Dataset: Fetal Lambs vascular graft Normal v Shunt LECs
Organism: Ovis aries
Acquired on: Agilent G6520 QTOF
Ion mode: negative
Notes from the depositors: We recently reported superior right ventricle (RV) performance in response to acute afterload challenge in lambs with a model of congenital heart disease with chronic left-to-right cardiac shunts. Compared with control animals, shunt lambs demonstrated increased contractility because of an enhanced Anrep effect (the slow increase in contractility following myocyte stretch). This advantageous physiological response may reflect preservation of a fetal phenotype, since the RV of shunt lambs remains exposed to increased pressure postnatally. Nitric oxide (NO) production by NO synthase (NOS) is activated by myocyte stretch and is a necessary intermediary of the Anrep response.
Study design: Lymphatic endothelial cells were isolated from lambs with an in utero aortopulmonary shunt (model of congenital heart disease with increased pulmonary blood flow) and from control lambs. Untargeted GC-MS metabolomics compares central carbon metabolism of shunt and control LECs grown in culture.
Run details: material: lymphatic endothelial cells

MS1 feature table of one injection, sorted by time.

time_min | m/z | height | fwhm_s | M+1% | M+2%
4.85 | 276.083 | 4.1e3 | 21 | - | -
4.85 | 222.030 | 4.0e3 | 30 | - | -
4.85 | 745.045 | 3.9e3 | 25 | - | -
4.85 | 504.089 | 3.4e3 | 6 | - | -
4.85 | 445.987 | 2.5e3 | 7 | - | -
4.85 | 275.012 | 2.4e3 | 28 | - | -
4.85 | 808.006 | 2.3e3 | 24 | - | -
4.85 | 179.011 | 2.2e3 | 33 | - | -
4.85 | 834.976 | 1.6e3 | 11 | - | -
4.85 | 942.979 | 1.5e3 | 5 | - | -
4.85 | 311.080 | 1.5e3 | 10 | - | -
4.87 | 715.038 | 5.8e3 | 9 | - | -
4.87 | 567.025 | 5.6e3 | 21 | - | -
4.87 | 236.020 | 3.4e3 | 41 | - | -
4.87 | 336.034 | 3.1e3 | 15 | - | -
4.87 | 363.987 | 2.6e3 | 27 | - | -
4.87 | 274.070 | 2.3e3 | 41 | - | -
4.87 | 397.991 | 1.7e3 | 7 | - | -
4.87 | 1033.983 | 1.7e3 | 10 | - | -
4.87 | 890.937 | 1.5e3 | 8 | - | -
4.89 | 378.976 | 4.8e3 | 20 | - | -
4.89 | 217.006 | 3.8e3 | 52 | - | -
4.89 | 721.010 | 3.8e3 | 17 | - | -
4.89 | 395.993 | 3.0e3 | 14 | - | -
4.89 | 350.963 | 2.7e3 | 21 | - | -
4.89 | 1010.012 | 2.5e3 | 13 | - | -
4.89 | 509.005 | 2.1e3 | 9 | - | -
4.89 | 462.982 | 2.0e3 | 9 | - | -
4.89 | 678.999 | 1.9e3 | 14 | - | -
4.89 | 642.019 | 1.9e3 | 8 | - | -
4.89 | 606.015 | 1.9e3 | 9 | - | -
4.89 | 640.007 | 1.8e3 | 7 | - | -
4.89 | 313.993 | 1.6e3 | 8 | - | -
4.89 | 898.941 | 1.6e3 | 8 | - | -
4.90 | 418.040 | 4.5e3 | 24 | - | -
4.90 | 266.962 | 3.7e3 | 29 | - | -
4.90 | 676.983 | 3.6e3 | 14 | - | -
4.90 | 368.051 | 2.5e3 | 8 | - | -
4.90 | 657.001 | 2.2e3 | 13 | - | -
4.90 | 490.929 | 2.1e3 | 6 | - | -
4.90 | 830.949 | 1.9e3 | 8 | - | -
4.90 | 996.978 | 1.7e3 | 7 | - | -
4.90 | 486.024 | 1.7e3 | 14 | - | -
4.90 | 914.944 | 1.6e3 | 11 | - | -
4.92 | 512.971 | 5.4e3 | 25 | - | -
4.92 | 282.976 | 5.0e3 | 23 | - | -
4.92 | 594.980 | 4.4e3 | 9 | - | -
4.92 | 476.993 | 4.4e3 | 11 | - | -
4.92 | 666.958 | 3.8e3 | 10 | - | -
4.92 | 706.995 | 3.4e3 | 30 | - | -
4.92 | 102.957 | 3.1e3 | 52 | - | -
4.92 | 624.990 | 3.1e3 | 17 | - | -
4.92 | 507.003 | 3.1e3 | 7 | - | -
4.92 | 652.939 | 2.6e3 | 13 | - | -
4.92 | 206.008 | 2.5e3 | 25 | - | -
4.92 | 426.008 | 2.0e3 | 10 | - | -
4.92 | 764.928 | 1.5e3 | 5 | - | -
4.93 | 639.006 | 5.6e3 | 19 | - | -
4.93 | 460.979 | 4.6e3 | 20 | - | -
4.93 | 693.034 | 3.4e3 | 17 | - | -
4.93 | 239.014 | 2.5e3 | 28 | - | -
4.93 | 748.954 | 2.5e3 | 12 | - | -
4.93 | 597.017 | 2.5e3 | 10 | - | -
4.93 | 315.033 | 1.8e3 | 16 | - | -
4.93 | 838.924 | 1.6e3 | 9 | - | -
4.93 | 855.980 | 1.5e3 | 7 | - | -
4.95 | 1031.983 | 2.0e3 | 19 | - | -
4.97 | 614.971 | 4.1e3 | 6 | - | -
4.97 | 193.005 | 3.9e3 | 15 | - | -
4.97 | 424.998 | 3.7e3 | 8 | - | -
4.97 | 968.021 | 3.6e3 | 7 | - | -
4.97 | 258.995 | 2.9e3 | 17 | - | -
4.97 | 300.106 | 2.8e3 | 28 | - | -
4.97 | 296.972 | 2.2e3 | 15 | - | -
4.97 | 734.934 | 1.9e3 | 10 | - | -
4.99 | 584.953 | 5.5e3 | 11 | - | -
4.99 | 504.983 | 5.1e3 | 16 | - | -
4.99 | 586.979 | 4.5e3 | 18 | - | -
4.99 | 500.043 | 3.4e3 | 15 | - | -
4.99 | 996.022 | 3.0e3 | 7 | - | -
4.99 | 572.950 | 2.2e3 | 10 | - | -
4.99 | 710.895 | 2.0e3 | 7 | - | -
5.00 | 147.987 | 3.8e3 | 31 | - | -
5.00 | 957.989 | 3.2e3 | 7 | - | -
5.00 | 644.945 | 2.8e3 | 6 | - | -
5.00 | 726.934 | 2.4e3 | 9 | - | -
5.00 | 200.974 | 2.3e3 | 26 | - | -
5.00 | 698.982 | 2.1e3 | 9 | - | -
5.00 | 786.908 | 1.6e3 | 5 | - | -
5.00 | 792.889 | 1.5e3 | 5 | - | -
5.02 | 515.024 | 3.0e3 | 7 | - | -
5.02 | 570.928 | 2.7e3 | 8 | - | -
5.02 | 276.079 | 2.7e3 | 6 | - | -
5.02 | 366.045 | 2.6e3 | 20 | - | -
5.02 | 260.056 | 2.5e3 | 43 | - | -
5.02 | 646.951 | 2.1e3 | 14 | - | -
5.02 | 250.026 | 2.0e3 | 13 | - | -
5.02 | 612.050 | 1.7e3 | 11 | - | -
5.03 | 756.921 | 2.0e3 | 15 | - | -
5.07 | 452.956 | 5.3e3 | 14 | - | -
5.07 | 534.961 | 3.6e3 | 15 | - | -
5.07 | 228.986 | 3.4e3 | 29 | - | -
5.07 | 510.914 | 3.3e3 | 12 | - | -
5.07 | 504.102 | 3.1e3 | 14 | - | -
5.07 | 702.877 | 3.0e3 | 7 | - | -
5.07 | 592.917 | 3.0e3 | 7 | - | -
5.07 | 351.023 | 2.9e3 | 24 | - | -
5.07 | 374.042 | 2.8e3 | 21 | - | -
5.07 | 618.869 | 2.0e3 | 6 | - | -
5.08 | 286.946 | 4.3e3 | 29 | - | -
5.08 | 226.069 | 2.8e3 | 33 | - | -
5.08 | 434.043 | 1.7e3 | 8 | - | -
5.08 | 660.892 | 1.7e3 | 7 | - | -
5.10 | 507.064 | 3.1e3 | 12 | - | -
5.10 | 288.942 | 3.0e3 | 31 | - | -
5.10 | 374.851 | 2.6e3 | 9 | - | -
5.10 | 700.870 | 2.3e3 | 8 | - | -
5.10 | 230.061 | 2.0e3 | 7 | - | -
5.10 | 285.024 | 1.6e3 | 8 | - | -
5.10 | 148.042 | 1.6e3 | 8 | - | -
5.13 | 344.904 | 5.4e3 | 23 | - | -
5.13 | 478.898 | 4.6e3 | 21 | - | -
5.13 | 398.953 | 3.7e3 | 22 | - | -
5.13 | 536.858 | 3.4e3 | 32 | - | -
5.13 | 425.060 | 3.2e3 | 6 | - | -
5.13 | 432.001 | 2.7e3 | 10 | - | -
5.13 | 464.882 | 2.0e3 | 21 | - | -
5.13 | 322.055 | 1.8e3 | 10 | - | -
5.13 | 369.086 | 1.8e3 | 10 | - | -
5.13 | 175.039 | 1.7e3 | 8 | - | -
5.15 | 452.948 | 4.7e3 | 8 | 29 | -
5.15 | 204.942 | 3.2e3 | 28 | - | -
5.15 | 406.920 | 3.1e3 | 19 | - | -
5.15 | 568.869 | 2.4e3 | 13 | - | -
5.15 | 260.986 | 2.4e3 | 9 | - | -
5.15 | 262.903 | 2.3e3 | 24 | - | -
5.15 | 436.928 | 2.1e3 | 9 | - | -
5.15 | 458.888 | 2.1e3 | 8 | - | -
5.15 | 544.822 | 2.1e3 | 21 | - | -
5.15 | 513.997 | 1.7e3 | 9 | - | -
5.15 | 408.855 | 1.5e3 | 7 | - | -
5.17 | 179.055 | 4.7e3 | 30 | - | -
5.17 | 508.914 | 3.5e3 | 21 | - | -
5.17 | 510.905 | 3.2e3 | 15 | - | -
5.17 | 352.059 | 2.2e3 | 18 | - | -
5.17 | 484.866 | 2.2e3 | 22 | - | -
5.17 | 432.957 | 2.1e3 | 8 | - | -
5.17 | 304.078 | 1.8e3 | 14 | - | -
5.17 | 605.997 | 1.8e3 | 25 | - | -
5.17 | 682.817 | 1.7e3 | 4 | - | -
5.17 | 780.027 | 1.5e3 | 25 | - | -
5.18 | 249.020 | 6.0e3 | 25 | - | -
5.18 | 346.900 | 5.0e3 | 25 | - | -
5.18 | 480.896 | 4.5e3 | 22 | - | -
5.18 | 258.931 | 4.4e3 | 40 | - | -
5.18 | 330.116 | 3.9e3 | 18 | - | -
5.18 | 431.140 | 3.5e3 | 18 | - | -
5.18 | 193.001 | 3.3e3 | 11 | - | -
5.18 | 678.815 | 3.1e3 | 18 | - | -
5.18 | 266.958 | 2.5e3 | 17 | - | -
5.18 | 206.940 | 2.1e3 | 15 | - | -
5.18 | 490.923 | 2.0e3 | 18 | - | -
5.18 | 650.864 | 1.9e3 | 6 | - | -
5.18 | 524.840 | 1.9e3 | 13 | - | -
5.18 | 1031.980 | 1.7e3 | 10 | - | -
5.18 | 239.075 | 1.5e3 | 11 | - | -
5.18 | 211.045 | 1.5e3 | 9 | - | -
5.20 | 546.870 | 2.5e3 | 8 | - | -
5.20 | 348.893 | 2.0e3 | 24 | - | -
5.20 | 354.928 | 1.9e3 | 5 | - | -
5.20 | 384.876 | 1.9e3 | 25 | - | -
5.20 | 518.930 | 1.5e3 | 5 | - | -
5.22 | 426.906 | 4.7e3 | 26 | - | -
5.22 | 538.855 | 4.5e3 | 8 | - | -
5.22 | 324.920 | 3.7e3 | 45 | - | -
5.22 | 264.900 | 2.6e3 | 23 | - | -
5.22 | 434.851 | 2.5e3 | 6 | - | -
5.22 | 652.773 | 2.3e3 | 21 | - | -
5.22 | 380.814 | 2.2e3 | 25 | - | -
5.22 | 176.928 | 2.2e3 | 29 | - | -
5.22 | 594.813 | 2.2e3 | 28 | - | -
5.22 | 489.953 | 2.1e3 | 22 | - | -
5.22 | 276.067 | 2.1e3 | 4 | - | -
5.22 | 714.744 | 2.0e3 | 15 | - | -
5.22 | 586.931 | 2.0e3 | 10 | - | -
5.22 | 378.825 | 1.7e3 | 9 | - | -
5.22 | 393.982 | 1.6e3 | 7 | - | -
5.22 | 262.974 | 1.5e3 | 18 | - | -
5.22 | 145.999 | 1.5e3 | 21 | - | -
5.22 | 267.087 | 1.5e3 | 10 | - | -
5.23 | 269.086 | 5.1e3 | 15 | - | -
5.23 | 456.851 | 3.3e3 | 34 | - | -
5.23 | 596.809 | 3.3e3 | 13 | - | -
5.23 | 1030.010 | 3.1e3 | 28 | 36 | -
5.23 | 486.866 | 2.3e3 | 11 | - | -
5.23 | 566.874 | 2.0e3 | 6 | - | -
5.23 | 548.875 | 2.0e3 | 9 | - | -
5.23 | 684.781 | 1.8e3 | 10 | - | -
5.23 | 662.770 | 1.6e3 | 9 | - | -
5.23 | 638.731 | 1.5e3 | 18 | - | -
5.25 | 234.886 | 5.0e3 | 32 | - | -
5.25 | 320.860 | 4.2e3 | 29 | - | -
5.25 | 656.776 | 2.7e3 | 15 | - | -
5.25 | 548.883 | 2.3e3 | 9 | - | -
5.25 | 634.731 | 2.1e3 | 16 | - | -
5.25 | 326.920 | 2.1e3 | 29 | - | -
5.25 | 606.830 | 2.0e3 | 22 | - | -
5.25 | 466.883 | 1.9e3 | 24 | - | -
5.25 | 467.917 | 1.7e3 | 18 | - | -
5.25 | 818.767 | 1.5e3 | 5 | - | -
5.27 | 322.856 | 5.1e3 | 29 | - | -
5.27 | 654.773 | 3.3e3 | 20 | - | -
5.27 | 324.850 | 2.7e3 | 29 | - | -
5.27 | 402.863 | 2.6e3 | 24 | - | -
5.27 | 300.877 | 2.6e3 | 28 | - | -
5.27 | 250.024 | 2.5e3 | 24 | - | -
5.27 | 349.998 | 2.5e3 | 27 | - | -
5.27 | 302.874 | 2.4e3 | 25 | - | -
5.27 | 196.023 | 2.4e3 | 14 | - | -
5.27 | 179.010 | 2.0e3 | 9 | - | -
5.27 | 660.751 | 1.9e3 | 14 | - | -
5.27 | 402.941 | 1.7e3 | 9 | - | -
5.27 | 236.881 | 1.7e3 | 8 | - | -
5.27 | 242.917 | 1.7e3 | 18 | - | -
5.27 | 600.824 | 1.7e3 | 9 | - | -
5.27 | 382.810 | 1.5e3 | 20 | - | -
5.27 | 520.778 | 1.5e3 | 14 | - | -
5.28 | 512.812 | 3.0e3 | 27 | - | -
5.28 | 382.878 | 2.1e3 | 29 | - | -
5.28 | 628.728 | 2.1e3 | 4 | - | -
5.28 | 409.962 | 1.8e3 | 8 | - | -
5.28 | 236.884 | 1.7e3 | 25 | - | -
5.28 | 908.053 | 1.6e3 | 24 | - | -
5.30 | 514.810 | 4.3e3 | 28 | - | -
5.30 | 538.851 | 4.1e3 | 18 | - | -
5.30 | 296.086 | 3.4e3 | 23 | - | -
5.30 | 678.801 | 2.5e3 | 7 | - | -
5.30 | 598.812 | 2.2e3 | 12 | - | -
5.30 | 570.768 | 1.9e3 | 24 | - | -
5.30 | 881.020 | 1.7e3 | 13 | - | -
5.30 | 465.919 | 1.6e3 | 11 | - | -
5.30 | 658.763 | 1.6e3 | 12 | - | -
5.32 | 374.848 | 5.9e3 | 19 | - | -
5.32 | 318.887 | 3.6e3 | 37 | - | -
5.32 | 632.727 | 3.3e3 | 22 | - | -
5.32 | 606.682 | 3.3e3 | 13 | - | -
5.32 | 516.808 | 3.3e3 | 23 | - | -
5.32 | 404.860 | 2.8e3 | 21 | - | -
5.32 | 174.931 | 2.7e3 | 44 | - | -
5.32 | 276.061 | 2.3e3 | 18 | - | -
5.32 | 604.685 | 2.0e3 | 16 | - | -
5.32 | 440.841 | 1.9e3 | 25 | - | -
5.32 | 524.832 | 1.8e3 | 13 | - | -
5.32 | 672.671 | 1.8e3 | 11 | - | -
5.33 | 232.889 | 5.1e3 | 32 | - | -
5.33 | 432.807 | 2.9e3 | 24 | - | -
5.33 | 383.915 | 2.8e3 | 19 | - | -
5.33 | 244.965 | 2.6e3 | 81 | - | -
5.33 | 498.790 | 2.1e3 | 9 | - | -
5.33 | 380.817 | 1.8e3 | 14 | - | -
5.33 | 292.044 | 1.8e3 | 10 | - | -
5.33 | 442.835 | 1.7e3 | 16 | - | -
5.33 | 582.794 | 1.6e3 | 11 | - | -
5.33 | 380.895 | 1.5e3 | 7 | - | -
5.33 | 636.711 | 1.5e3 | 12 | - | -
5.35 | 372.850 | 4.9e3 | 24 | - | -
5.35 | 371.058 | 3.5e3 | 29 | - | -
5.35 | 608.685 | 3.5e3 | 22 | - | -
5.35 | 454.854 | 2.8e3 | 32 | - | -
5.35 | 407.956 | 2.7e3 | 27 | - | -
5.35 | 352.803 | 2.7e3 | 17 | - | -
5.35 | 574.764 | 2.5e3 | 22 | - | -
5.35 | 1040.036 | 1.9e3 | 28 | - | -
5.35 | 267.994 | 1.6e3 | 15 | - | -
5.37 | 572.768 | 3.1e3 | 24 | - | -
5.37 | 610.692 | 2.8e3 | 21 | - | -
5.37 | 488.767 | 2.7e3 | 22 | - | -
5.37 | 550.724 | 2.6e3 | 18 | - | -
5.37 | 434.840 | 2.5e3 | 9 | - | -
5.37 | 574.772 | 2.3e3 | 14 | - | -
5.37 | 616.703 | 2.2e3 | 14 | - | -
5.37 | 443.867 | 2.0e3 | 21 | - | -
5.37 | 308.099 | 1.7e3 | 14 | - | -
5.37 | 881.031 | 1.6e3 | 5 | - | -
5.37 | 1011.021 | 1.6e3 | 26 | - | -
5.38 | 548.720 | 2.6e3 | 23 | - | -
5.38 | 408.762 | 1.9e3 | 17 | - | -
5.38 | 628.733 | 1.7e3 | 11 | - | -
5.38 | 464.723 | 1.7e3 | 8 | - | -
5.38 | 618.709 | 1.6e3 | 14 | - | -
5.38 | 640.748 | 1.5e3 | 7 | - | -
5.40 | 376.844 | 2.8e3 | 13 | - | -
5.40 | 385.911 | 2.8e3 | 22 | - | -
5.40 | 348.809 | 2.8e3 | 24 | - | -
5.40 | 276.834 | 2.5e3 | 23 | - | -
5.40 | 866.005 | 2.3e3 | 32 | - | -
5.40 | 438.849 | 2.3e3 | 15 | - | -
5.40 | 120.038 | 1.9e3 | 34 | - | -
5.40 | 730.623 | 1.7e3 | 18 | - | -
5.40 | 714.715 | 1.6e3 | 5 | - | -
5.40 | 380.891 | 1.5e3 | 9 | - | -
5.42 | 492.770 | 3.5e3 | 21 | - | -
5.42 | 146.071 | 2.7e3 | 11 | - | -
5.42 | 558.746 | 1.9e3 | 22 | - | -
5.42 | 498.798 | 1.8e3 | 10 | - | -
5.42 | 130.045 | 1.8e3 | 11 | - | -
5.42 | 1138.352 | 1.6e3 | 10 | - | -
5.42 | 327.954 | 1.5e3 | 15 | - | -
5.43 | 490.765 | 4.4e3 | 24 | - | -
5.43 | 630.729 | 3.6e3 | 21 | - | -
5.43 | 584.637 | 2.8e3 | 19 | - | -
5.43 | 278.829 | 2.7e3 | 24 | - | -
5.43 | 586.632 | 2.4e3 | 18 | - | -
5.43 | 906.514 | 2.1e3 | 6 | - | -
5.43 | 179.009 | 2.1e3 | 19 | - | -
5.43 | 150.016 | 2.0e3 | 24 | - | -
5.43 | 470.714 | 1.9e3 | 18 | - | -
5.43 | 666.655 | 1.8e3 | 14 | - | -
5.43 | 881.022 | 1.6e3 | 9 | - | -
5.45 | 468.717 | 3.3e3 | 21 | - | -
5.45 | 383.911 | 3.0e3 | 17 | - | -
5.45 | 494.798 | 2.8e3 | 7 | - | -
5.45 | 378.890 | 2.6e3 | 12 | - | -
5.45 | 552.744 | 2.4e3 | 18 | - | -
5.45 | 524.682 | 2.4e3 | 8 | - | -
5.45 | 320.933 | 2.2e3 | 12 | - | -
5.45 | 430.810 | 2.1e3 | 23 | - | -
5.45 | 500.791 | 2.0e3 | 22 | - | -
5.45 | 464.726 | 1.8e3 | 6 | - | -
5.45 | 807.994 | 1.5e3 | 8 | - | -
5.45 | 556.681 | 1.5e3 | 13 | - | -
5.45 | 525.871 | 1.5e3 | 19 | - | -
5.47 | 96.922 | 4.7e3 | 25 | - | -
5.47 | 192.997 | 3.2e3 | 16 | - | -
5.47 | 479.783 | 2.4e3 | 15 | - | -
5.47 | 325.954 | 2.2e3 | 22 | - | -
5.47 | 672.661 | 1.8e3 | 9 | - | -
5.47 | 1176.247 | 1.7e3 | 10 | - | -
5.47 | 256.027 | 1.7e3 | 6 | - | -
5.47 | 674.668 | 1.6e3 | 17 | - | -
5.47 | 296.839 | 1.6e3 | 21 | - | -
5.47 | 655.657 | 1.6e3 | 11 | - | -
5.47 | 441.866 | 1.6e3 | 15 | - | -
5.48 | 243.954 | 4.7e3 | 18 | - | -
5.48 | 350.804 | 4.1e3 | 21 | - | -
5.48 | 303.906 | 3.0e3 | 14 | - | -
5.48 | 820.471 | 1.9e3 | 14 | - | -
5.48 | 711.618 | 1.9e3 | 14 | - | -
5.48 | 818.480 | 1.7e3 | 12 | - | -
5.48 | 508.624 | 1.6e3 | 7 | - | -
5.50 | 466.720 | 3.6e3 | 20 | - | -
5.50 | 996.009 | 2.9e3 | 32 | - | -
5.50 | 852.384 | 2.5e3 | 8 | 67 | -
5.50 | 318.933 | 2.4e3 | 17 | - | -
5.50 | 421.825 | 2.3e3 | 13 | - | -
5.50 | 388.711 | 2.2e3 | 15 | - | -
5.50 | 260.978 | 1.9e3 | 4 | - | -
5.50 | 1086.230 | 1.7e3 | 9 | - | -
5.50 | 823.404 | 1.6e3 | 5 | - | -
5.50 | 475.787 | 1.6e3 | 12 | - | -
5.50 | 618.701 | 1.6e3 | 6 | - | -
5.50 | 300.989 | 1.6e3 | 29 | - | -
5.50 | 846.523 | 1.5e3 | 12 | - | -
5.52 | 1010.026 | 4.9e3 | 38 | - | -
5.52 | 359.869 | 4.7e3 | 16 | - | -
5.52 | 616.557 | 3.7e3 | 12 | - | -
5.52 | 440.678 | 3.6e3 | 12 | - | -
5.52 | 1028.254 | 3.0e3 | 9 | - | -
5.52 | 582.639 | 2.4e3 | 18 | - | -
5.52 | 417.826 | 2.3e3 | 15 | - | -
5.52 | 1032.250 | 1.8e3 | 11 | - | -
5.52 | 465.915 | 1.7e3 | 21 | - | -
5.52 | 556.754 | 1.7e3 | 17 | - | -
5.52 | 1031.981 | 1.5e3 | 10 | - | -
5.52 | 844.532 | 1.5e3 | 14 | - | -
5.53 | 154.062 | 4.9e3 | 19 | - | -
5.55 | 201.029 | 4.1e3 | 43 | - | -
5.57 | 207.005 | 4.4e3 | 36 | - | -
5.57 | 245.943 | 3.3e3 | 31 | - | -
5.57 | 234.879 | 3.1e3 | 13 | - | -
5.57 | 376.855 | 2.5e3 | 11 | - | -
5.57 | 378.866 | 2.3e3 | 43 | - | -
5.57 | 612.635 | 2.2e3 | 12 | - | -
5.57 | 320.914 | 2.1e3 | 7 | - | -
5.57 | 127.006 | 1.9e3 | 8 | - | -
5.57 | 769.486 | 1.8e3 | 7 | - | -
5.57 | 818.377 | 1.8e3 | 16 | - | -
5.57 | 558.691 | 1.8e3 | 7 | - | -
5.57 | 605.929 | 1.7e3 | 8 | - | -
5.57 | 430.774 | 1.5e3 | 7 | - | -
5.58 | 436.817 | 3.3e3 | 7 | - | -
5.58 | 537.686 | 3.0e3 | 33 | - | -
5.58 | 595.635 | 2.3e3 | 33 | - | -
5.58 | 385.883 | 2.2e3 | 17 | - | -
5.58 | 713.536 | 2.0e3 | 7 | - | -
5.58 | 276.049 | 1.9e3 | 15 | - | -
5.58 | 550.682 | 1.9e3 | 8 | - | -
5.58 | 632.654 | 1.7e3 | 10 | - | -
5.58 | 500.744 | 1.7e3 | 10 | - | -
5.58 | 116.078 | 1.7e3 | 30 | - | -
